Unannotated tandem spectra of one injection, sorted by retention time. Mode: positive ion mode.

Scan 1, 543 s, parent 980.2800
Large [>25%]: 167.0530, 225.0407, 239.0923, 299.0604, 300.0605, 355.0697, 359.0264, 415.0346, 429.0888 | Small [<25%]: 221.0839, 240.0938, 281.0507, 301.0600, 356.0692, 357.0653, 360.0292, 361.0245, 416.0369, 430.0887, 431.0884, 503.1057, 504.1068

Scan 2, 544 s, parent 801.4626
Large [>25%]: 533.2555, 592.2702, 593.2763, 594.2781, 801.4600 | Small [<25%]: 109.0994, 184.0763, 199.1439, 283.1124, 351.1918, 460.2141, 472.1566, 481.3648, 482.3658, 492.1790, 522.1918, 534.2578, 535.2572, 560.2267, 595.2831, 798.6274, 799.5640

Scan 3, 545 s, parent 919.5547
Large [>25%]: 520.2484, 533.2542, 591.2609, 592.2677, 593.2736, 594.2759, 609.2633, 786.4711, 901.5484, 919.5634 | Small [<25%]: 521.2452, 534.2564, 548.2859, 549.2548, 608.2683, 610.2816, 625.2604, 815.4841, 883.5339, 899.5286, 900.5402, 902.5594

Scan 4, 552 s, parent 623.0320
Large [>25%]: 477.9889, 540.0048, 558.0147, 623.0312 | Small [<25%]: 287.9445, 289.9400, 290.9262, 291.9345, 331.9545, 351.9576, 352.9471, 353.9540, 393.9700, 395.9676, 413.9756, 415.9694, 455.9853, 457.9781, 475.9919, 478.9872, 541.0041, 621.4459

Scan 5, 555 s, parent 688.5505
Large [>25%]: 181.1199, 301.1778 | Small [<25%]: 111.0413, 125.0573, 135.1142, 145.0986, 163.1098, 165.0897, 177.1269, 182.1237, 183.1352, 205.1210, 231.1002, 273.1811, 283.1703, 302.1814, 319.1893, 329.1745, 347.1836, 403.3558, 427.3546, 625.4829

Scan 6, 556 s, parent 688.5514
Large [>25%]: 181.1195, 301.1776 | Small [<25%]: 107.0836, 111.0413, 135.0775, 135.1137, 145.0964, 153.1207, 163.1081, 177.1234, 182.1228, 183.1347, 231.0984, 273.1836, 283.1683, 302.1809, 307.2996, 319.1891, 320.1902, 403.3554, 607.4717, 625.4855

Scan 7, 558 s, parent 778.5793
Large [>25%]: 778.5814 | Small [<25%]: 150.1309, 177.1641, 183.1008, 187.1410, 216.1400, 223.0626, 225.0415, 299.0591, 311.1855, 323.2239, 355.0679, 389.2328, 431.2876, 496.3169, 508.2865, 594.3858, 598.5123, 635.6668, 721.5928, 757.5720, 775.5574

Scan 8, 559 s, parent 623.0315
Large [>25%]: 393.9693, 477.9879, 540.0058, 558.0176, 623.0312 | Small [<25%]: 211.0926, 289.9414, 291.9416, 331.9537, 333.9517, 351.9606, 353.9545, 373.9627, 413.9751, 415.9709, 437.3377, 455.9898, 457.9814, 475.9921, 478.9814, 541.0111, 559.0178

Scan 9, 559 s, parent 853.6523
Large [>25%]: 306.1713, 334.1652, 352.1758, 353.1798 | Small [<25%]: 123.0746, 150.1269, 187.1471, 260.1633, 270.1500, 288.1515, 308.1432, 314.1327, 316.1479, 332.1474, 335.1674, 336.1563, 350.1606, 354.1741, 372.1816, 411.3545, 464.3048, 853.6576

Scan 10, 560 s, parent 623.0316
Large [>25%]: 475.9929, 477.9887, 540.0056, 558.0161, 623.0312 | Small [<25%]: 287.9487, 289.9396, 290.9262, 291.9344, 329.9601, 331.9547, 349.9620, 351.9575, 371.9698, 393.9700, 395.9652, 413.9763, 415.9702, 455.9845, 457.9825, 478.9871, 541.0100

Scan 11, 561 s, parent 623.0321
Large [>25%]: 393.9702, 477.9880, 540.0064, 558.0158, 623.0313 | Small [<25%]: 287.9495, 289.9416, 290.9255, 331.9533, 349.9629, 351.9580, 352.9458, 353.9534, 395.9651, 413.9776, 415.9700, 455.9846, 457.9852, 475.9921, 478.9882, 541.0109, 559.0212

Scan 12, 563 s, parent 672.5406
Large [>25%]: 213.0737 | Small [<25%]: 106.0691, 111.1100, 119.0811, 124.0827, 135.1581, 141.0907, 149.0564, 149.1311, 167.0679, 181.1208, 183.0606, 193.0474, 195.0684, 195.0985, 211.0568, 212.0624, 214.0799, 215.0707, 215.1380, 231.0872, 261.2238

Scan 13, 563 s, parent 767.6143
Large [>25%]: 308.1471 | Small [<25%]: 194.9991, 216.1383, 234.1478, 244.1286, 262.1416, 280.1470, 288.1206, 290.1377, 294.1354, 306.1335, 309.1524, 326.1562, 382.2228, 411.3482, 423.3588, 424.2749, 438.2906, 554.4015, 666.5316, 765.5605, 767.6195

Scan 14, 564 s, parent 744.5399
Large [>25%]: 744.5379 | Small [<25%]: 123.1116, 189.1609, 244.1349, 264.2664, 280.1521, 290.1370, 305.1753, 308.1479, 309.1517, 326.1583, 423.3615, 460.2711, 461.2720, 572.3890, 573.4019, 632.4148, 633.4179, 682.4957, 684.5120, 685.5187, 742.5271

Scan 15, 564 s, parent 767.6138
Large [>25%]: 308.1475 | Small [<25%]: 141.0935, 189.1271, 194.9998, 216.1342, 244.1287, 245.1341, 262.1389, 263.1452, 272.1291, 280.1501, 281.1545, 288.1242, 290.1369, 306.1303, 309.1497, 324.1413, 326.1579, 452.3391, 487.3531, 512.3586, 767.6041

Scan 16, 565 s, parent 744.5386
Large [>25%]: 308.1473, 744.5375 | Small [<25%]: 95.0835, 203.1797, 244.1322, 251.0926, 262.1414, 264.2662, 280.1539, 290.1369, 305.1707, 309.1487, 324.1420, 419.2347, 460.2636, 572.3915, 573.3991, 632.4123, 633.4139, 684.5225, 685.5286, 742.5219

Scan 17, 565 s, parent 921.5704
Large [>25%]: 591.2557, 593.2554, 625.2641, 626.2702, 643.2781, 902.5515, 919.5513, 921.5748 | Small [<25%]: 519.2368, 520.2508, 565.2454, 583.2454, 605.2380, 606.2350, 607.2550, 609.2786, 623.2543, 642.2650, 644.2874, 901.5508, 903.5652, 918.5307

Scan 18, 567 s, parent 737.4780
Large [>25%]: 308.1478, 737.4783 | Small [<25%]: 135.1164, 216.1374, 232.1426, 234.1498, 244.1309, 257.1932, 262.1396, 280.1505, 290.1424, 306.1288, 309.1462, 326.1583, 345.1779, 361.2381, 363.1876, 411.3590, 421.3402, 575.4341, 576.4357, 735.4957

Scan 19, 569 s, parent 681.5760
Large [>25%]: 262.1070, 264.1208, 280.1176, 282.1303, 282.2782 | Small [<25%]: 121.0972, 135.1150, 189.1578, 190.1217, 192.1388, 225.0789, 236.1265, 252.2643, 263.1091, 264.2700, 265.1267, 265.2482, 283.1335, 300.2891, 648.6229, 666.6407, 678.5106

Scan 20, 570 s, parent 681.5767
Large [>25%]: 262.1054, 264.1203, 280.1135, 282.1319 | Small [<25%]: 190.1230, 192.1335, 220.0950, 234.1101, 236.1329, 238.1048, 252.2679, 263.1009, 264.2646, 265.1213, 282.2767, 283.1354, 300.2854, 437.3393, 453.3322, 523.3781, 666.6366, 679.4696

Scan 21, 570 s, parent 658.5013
Large [>25%]: 546.3760, 658.5025 | Small [<25%]: 135.0794, 135.1134, 167.1415, 177.0907, 181.1187, 191.1252, 207.0612, 225.0745, 227.0869, 322.1276, 351.2332, 416.2404, 432.2351, 434.2453, 435.2580, 544.3539, 545.3663, 547.3790, 548.3785, 656.4868

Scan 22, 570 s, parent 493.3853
Large [>25%]: 269.1330, 381.2587, 493.3881 | Small [<25%]: 97.0967, 98.9817, 106.0725, 137.0925, 157.0070, 167.1349, 185.1932, 187.1612, 223.1272, 241.1369, 270.1347, 270.3133, 289.2903, 291.1542, 336.8066, 381.7943, 382.2591, 383.2872, 447.2983

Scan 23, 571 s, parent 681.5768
Large [>25%]: 264.1220, 282.1316 | Small [<25%]: 121.1040, 163.1109, 189.1674, 190.1185, 192.1393, 193.1371, 218.1112, 236.1270, 262.1055, 264.2662, 265.1276, 265.2493, 282.2733, 283.1369, 300.2839, 453.3367, 621.4499, 666.6511, 679.4380, 679.4738

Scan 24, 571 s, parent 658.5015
Large [>25%]: 546.3766, 658.5024 | Small [<25%]: 125.0571, 135.1165, 162.1300, 171.1171, 185.1344, 207.0589, 217.2019, 227.0912, 264.1181, 297.2066, 322.1239, 416.2383, 434.2511, 435.2478, 547.3784, 548.3810, 549.3510, 549.4424, 655.5416, 656.4862

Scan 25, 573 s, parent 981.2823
Large [>25%]: 167.0528, 225.0414, 239.0936, 299.0606, 300.0593, 355.0695, 359.0276, 429.0889 | Small [<25%]: 221.0828, 240.0935, 281.0491, 295.1017, 301.0592, 356.0668, 357.0680, 360.0276, 361.0247, 415.0373, 430.0874, 431.0871, 503.1092, 504.1128

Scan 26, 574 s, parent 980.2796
Large [>25%]: 167.0530, 225.0412, 239.0925, 299.0594, 300.0621, 355.0696, 359.0273, 429.0888 | Small [<25%]: 221.0801, 240.0938, 281.0488, 285.0052, 295.1010, 301.0586, 356.0699, 357.0661, 360.0282, 415.0378, 430.0889, 431.0845, 503.1075, 504.1116

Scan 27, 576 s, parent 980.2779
Large [>25%]: 167.0522, 225.0410, 239.0923, 299.0603, 300.0592, 355.0675, 359.0273, 415.0337, 429.0877 | Small [<25%]: 221.0835, 226.0426, 240.0920, 281.0482, 295.1014, 301.0587, 356.0691, 357.0659, 360.0268, 361.0226, 430.0865, 431.0847, 503.1046

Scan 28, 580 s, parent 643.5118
Large [>25%]: 177.0856, 193.1182, 337.2325 | Small [<25%]: 178.0895, 179.1031, 194.1126, 203.1354, 207.1741, 210.1474, 233.0732, 235.1636, 263.1709, 265.1818, 338.2378, 353.2632, 354.2697, 355.2451, 409.2895, 497.3885, 498.3856, 515.3893, 641.4999

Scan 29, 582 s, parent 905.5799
Large [>25%]: 567.2559, 626.2693, 627.2816, 905.5834 | Small [<25%]: 125.0926, 135.1135, 534.2524, 537.2438, 557.2320, 565.2315, 568.2687, 593.2641, 594.2282, 607.2600, 608.2598, 609.2673, 625.2902, 628.2866, 631.2311, 631.2690, 677.3166, 885.5445

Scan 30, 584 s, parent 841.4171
Large [>25%]: 107.0457, 163.1083, 563.2272, 564.2230, 619.2960 | Small [<25%]: 121.0634, 137.1329, 175.1428, 205.1209, 206.1224, 215.1415, 217.0905, 219.1736, 220.1727, 249.1067, 415.1734, 457.1828, 471.2306, 620.2938, 621.2894, 676.3511, 711.2930

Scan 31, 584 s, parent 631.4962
Large [>25%]: 418.2466, 474.3122, 475.3183, 530.3779, 531.3825 | Small [<25%]: 149.1266, 169.1198, 206.1231, 208.0473, 269.2574, 342.2251, 360.0360, 362.1874, 419.2491, 476.3271, 516.2357, 532.3843, 586.4333, 587.4474, 588.4315, 610.4932

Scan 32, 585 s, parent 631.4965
Large [>25%]: 474.3148, 475.3174, 530.3746, 586.4404 | Small [<25%]: 109.0969, 145.0992, 191.1812, 271.2008, 282.1566, 362.1852, 418.2483, 419.2499, 459.3211, 460.3246, 474.2043, 476.3157, 531.3804, 532.3806, 587.4424, 588.4501, 591.4359, 629.5262

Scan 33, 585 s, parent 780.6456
Large [>25%]: 391.2591, 392.2615, 521.3934, 735.5905 | Small [<25%]: 109.0984, 184.0707, 233.1275, 251.1415, 279.1325, 297.1448, 409.2680, 410.2732, 411.3632, 522.3922, 563.2430, 623.4569, 651.5323, 719.5258, 736.5944, 737.5908, 777.5374, 778.5505

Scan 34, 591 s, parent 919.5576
Large [>25%]: 520.2592, 551.2646, 591.2574, 592.2593, 607.2556, 609.2746, 691.3134, 692.3231, 917.5509, 919.5673 | Small [<25%]: 165.0889, 552.2693, 593.2692, 606.2654, 608.2682, 610.2752, 639.2739, 641.2678, 651.2874, 693.3243, 701.3336, 744.3560

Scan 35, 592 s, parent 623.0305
Large [>25%]: 405.3693, 455.9855, 477.9876, 540.0055, 558.0175, 623.0305 | Small [<25%]: 111.1172, 125.9893, 274.9326, 287.9442, 289.9357, 331.9526, 333.9475, 351.9597, 393.9671, 395.9695, 406.3730, 413.9729, 415.9721, 433.3659, 475.9918, 541.0056

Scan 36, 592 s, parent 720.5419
Large [>25%]: 234.1466, 278.1302, 324.1417, 390.2528, 411.3519, 436.2558, 496.2817, 497.2766, 608.4039, 609.4141 | Small [<25%]: 135.0384, 177.1546, 189.1126, 193.1091, 260.1357, 265.1571, 304.1844, 325.1286, 384.1562, 436.2237, 453.2965, 566.3824

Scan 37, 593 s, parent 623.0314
Large [>25%]: 393.9699, 405.3718, 455.9864, 477.9896, 540.0065, 558.0173, 623.0336 | Small [<25%]: 268.9849, 287.9506, 289.9416, 291.9366, 309.9516, 331.9453, 349.9627, 413.9768, 415.9690, 433.3664, 434.3666, 475.9906, 478.9855, 541.0068, 602.0261

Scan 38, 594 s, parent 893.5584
Large [>25%]: 539.2444, 540.2490 | Small [<25%]: 210.1165, 214.1853, 272.1619, 318.1611, 360.1419, 362.1562, 373.2097, 380.1712, 436.2329, 451.2152, 538.2378, 541.2474, 542.2294, 583.2381, 611.2730, 614.2831, 615.2532, 616.2538, 617.2676, 893.5590

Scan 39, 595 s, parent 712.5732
Large [>25%]: 221.0432, 239.0533 | Small [<25%]: 109.0635, 109.0961, 123.0395, 124.1225, 145.1011, 149.0578, 165.1311, 177.0511, 189.1606, 203.1805, 204.1356, 257.0624, 258.0745, 285.1312, 295.1156, 297.1316, 313.1297, 441.3297, 552.3187, 712.5721

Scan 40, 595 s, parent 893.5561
Large [>25%]: 539.2409, 540.2436 | Small [<25%]: 240.0964, 243.1314, 345.2201, 360.1489, 362.1557, 378.1665, 436.2274, 538.2420, 541.2480, 542.2531, 555.2469, 570.2607, 571.2700, 582.2455, 583.2286, 614.2437, 615.2575, 616.2565, 617.2720, 893.5543

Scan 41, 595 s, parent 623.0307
Large [>25%]: 393.9696, 405.3726, 455.9842, 475.9947, 477.9861, 540.0052, 558.0197, 623.0328 | Small [<25%]: 155.0713, 191.1406, 308.9314, 331.9551, 351.9552, 387.3589, 388.3691, 406.3717, 413.9720, 415.9705, 433.3626, 478.9810, 541.0064, 559.0245

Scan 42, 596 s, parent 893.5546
Large [>25%]: 539.2425, 540.2454 | Small [<25%]: 380.1725, 538.2291, 541.2496, 583.2295, 584.2321, 614.2469, 615.2582, 616.2630, 617.2609, 893.5522

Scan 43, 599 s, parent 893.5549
Large [>25%]: 539.2404, 540.2430 | Small [<25%]: 538.2324, 541.2455, 542.2450, 583.2343, 584.2339, 614.2458, 615.2582, 616.2610, 617.2616, 893.5566

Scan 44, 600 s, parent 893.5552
Large [>25%]: 539.2399, 540.2438 | Small [<25%]: 538.2360, 541.2423, 542.2440, 570.2681, 583.2290, 584.2346, 614.2503, 615.2546, 616.2598, 617.2591, 893.5535

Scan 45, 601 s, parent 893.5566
Large [>25%]: 539.2415, 540.2436 | Small [<25%]: 538.2333, 541.2479, 542.2335, 555.2361, 570.2610, 583.2314, 614.2503, 615.2577, 616.2623, 617.2668, 893.5544

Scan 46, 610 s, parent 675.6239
Large [>25%]: 675.6301 | Small [<25%]: 107.0837, 109.0896, 151.1463, 156.0110, 159.1157, 177.1303, 195.0972, 213.1610, 222.1341, 232.0520, 264.1235, 282.2754, 303.2952, 311.2933, 321.2639, 331.1769, 347.2164, 388.2488, 609.3373, 632.4808, 673.3339

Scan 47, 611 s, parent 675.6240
Large [>25%]: 675.6188 | Small [<25%]: 155.0044, 163.1395, 170.1001, 189.1696, 191.1015, 195.0640, 196.0918, 205.1968, 213.1267, 265.2565, 408.3855, 411.3522, 567.8260, 673.4588

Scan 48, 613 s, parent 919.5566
Large [>25%]: 591.2630, 593.2691, 621.2413, 639.2469, 673.3008, 691.3144, 692.3226, 901.5441, 903.5669, 919.5564 | Small [<25%]: 561.2125, 590.2432, 608.2627, 609.2675, 622.2405, 625.2238, 635.2904, 640.2603, 674.3012, 690.2948, 693.3274, 902.5601

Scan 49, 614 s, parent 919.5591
Large [>25%]: 593.2782, 691.3162, 692.3120, 901.5648, 919.5530 | Small [<25%]: 536.2404, 591.2603, 594.2771, 606.2737, 608.2722, 609.2635, 621.2234, 622.2455, 625.2225, 626.2176, 627.2171, 635.2861, 673.3046, 693.3170, 902.5374, 903.5480, 904.5663

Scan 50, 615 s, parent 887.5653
Large [>25%]: 533.2557, 592.2696, 593.2725, 594.2739, 887.5734 | Small [<25%]: 137.0954, 222.1176, 292.1927, 361.1060, 468.3156, 489.3486, 497.3294, 514.2598, 533.2142, 534.2621, 539.2500, 587.4509, 591.2543, 595.2872, 609.2783, 610.2872, 885.5591

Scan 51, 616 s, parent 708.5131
Large [>25%]: 495.2645, 551.3286, 552.3290, 607.3877, 608.3968, 663.4515, 664.4551 | Small [<25%]: 109.0990, 165.0898, 224.0660, 262.2539, 423.3596, 424.3636, 439.2027, 440.1935, 496.2682, 497.2672, 553.3372, 608.2516, 609.3920, 665.4574, 705.4980

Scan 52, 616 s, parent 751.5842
Large [>25%]: 259.1648, 260.1726, 261.1806, 751.5879 | Small [<25%]: 149.0933, 153.0899, 165.0880, 244.1537, 262.1840, 263.1893, 280.1970, 293.2117, 302.2022, 349.2353, 437.1785, 453.3313, 513.3871, 565.3219, 661.5148, 732.5525, 748.5768, 749.5561

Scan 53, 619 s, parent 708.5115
Large [>25%]: 495.2650, 496.2683, 551.3281, 552.3307, 607.3909, 608.3937, 663.4540 | Small [<25%]: 383.1400, 439.2022, 440.2059, 441.2084, 497.2699, 553.3354, 609.3965, 664.4571, 665.4609

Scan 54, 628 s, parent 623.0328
Large [>25%]: 351.9603, 393.9632, 455.9852, 477.9883, 540.0063, 558.0189, 623.0300 | Small [<25%]: 211.0919, 289.9424, 311.9519, 329.9700, 331.9496, 349.9606, 353.9522, 395.9658, 413.9740, 415.9670, 475.9972, 519.9987, 541.0057, 559.0229, 621.5044

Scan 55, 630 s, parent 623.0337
Large [>25%]: 455.9879, 477.9862, 540.0057, 623.0333 | Small [<25%]: 232.9262, 264.2687, 287.9543, 288.9328, 288.9876, 291.9395, 331.9538, 351.9635, 353.9525, 371.9716, 393.9646, 413.9762, 415.9636, 416.9707, 435.9791, 457.9792, 475.9860, 558.0224

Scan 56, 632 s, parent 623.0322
Large [>25%]: 331.9521, 393.9753, 415.9757, 455.9868, 475.9905, 477.9836, 540.0027, 558.0215, 623.0357 | Small [<25%]: 204.9742, 212.9143, 248.9740, 274.9286, 289.9389, 316.9466, 329.9568, 351.9570, 393.9162, 478.9966, 541.0104, 559.0137, 621.4139

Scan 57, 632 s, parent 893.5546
Large [>25%]: 539.2405, 540.2491, 615.2596, 893.5519 | Small [<25%]: 217.1941, 304.9719, 349.1363, 423.3604, 538.2311, 541.2437, 542.2485, 551.2325, 552.2340, 571.2627, 583.2361, 584.2359, 611.2542, 614.2606, 616.2540, 889.5560, 890.5623, 891.5709

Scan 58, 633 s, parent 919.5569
Large [>25%]: 563.2583, 578.2919, 591.2617, 622.2736, 623.2844, 901.5511, 919.5604 | Small [<25%]: 477.2632, 491.2434, 503.2430, 506.2651, 507.2810, 519.2744, 535.2337, 535.2737, 537.2407, 564.2656, 579.2939, 604.2726, 609.2715, 651.2759, 902.5506

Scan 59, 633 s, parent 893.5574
Large [>25%]: 539.2405, 540.2458, 615.2565, 893.5511 | Small [<25%]: 195.0972, 301.1183, 326.2199, 351.2608, 537.9746, 538.2314, 541.2545, 570.2685, 571.2682, 573.2645, 583.2353, 584.2460, 593.4868, 614.2542, 616.2582, 617.2589, 872.5385, 890.5597

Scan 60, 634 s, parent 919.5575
Large [>25%]: 563.2697, 578.2932, 579.2891, 591.2604, 604.2700, 622.2792, 901.5543, 902.5507, 903.5587, 919.5581 | Small [<25%]: 477.2618, 506.2680, 519.2682, 535.2355, 536.2368, 559.2335, 564.2701, 565.2723, 592.2656, 609.2716, 623.2784, 651.2703

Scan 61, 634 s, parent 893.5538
Large [>25%]: 539.2401, 540.2448, 615.2578, 893.5547 | Small [<25%]: 541.2465, 543.2311, 555.2371, 570.2595, 583.2355, 584.2302, 614.2453, 616.2587, 617.2762, 890.5905

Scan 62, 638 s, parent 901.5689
Large [>25%]: 563.2649, 591.2569, 592.2625, 623.2850 | Small [<25%]: 515.2563, 531.2352, 559.2365, 564.2700, 575.2637, 590.2451, 607.2168, 621.2480, 622.2623, 624.2920, 823.5235, 824.5248, 851.5142, 869.5052, 869.5637, 883.5349, 884.5249, 885.5428

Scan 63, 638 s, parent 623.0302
Large [>25%]: 393.9672, 455.9873, 477.9875, 540.0052, 558.0233, 623.0270 | Small [<25%]: 115.0739, 185.9507, 258.1608, 268.9852, 269.9286, 274.9334, 291.9446, 309.9514, 351.9539, 352.9416, 413.9867, 415.9701, 475.9930, 478.9836, 541.0123, 621.4098

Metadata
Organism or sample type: Atta texana
MS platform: maXis
Study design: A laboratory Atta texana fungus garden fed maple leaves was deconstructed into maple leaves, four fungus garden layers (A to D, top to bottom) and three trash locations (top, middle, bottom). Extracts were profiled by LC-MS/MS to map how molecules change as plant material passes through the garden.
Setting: fungus garden layer D
Extract: dichloromethane-methanol (2:1)
Method: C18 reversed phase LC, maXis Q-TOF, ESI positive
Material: fungus garden
Study: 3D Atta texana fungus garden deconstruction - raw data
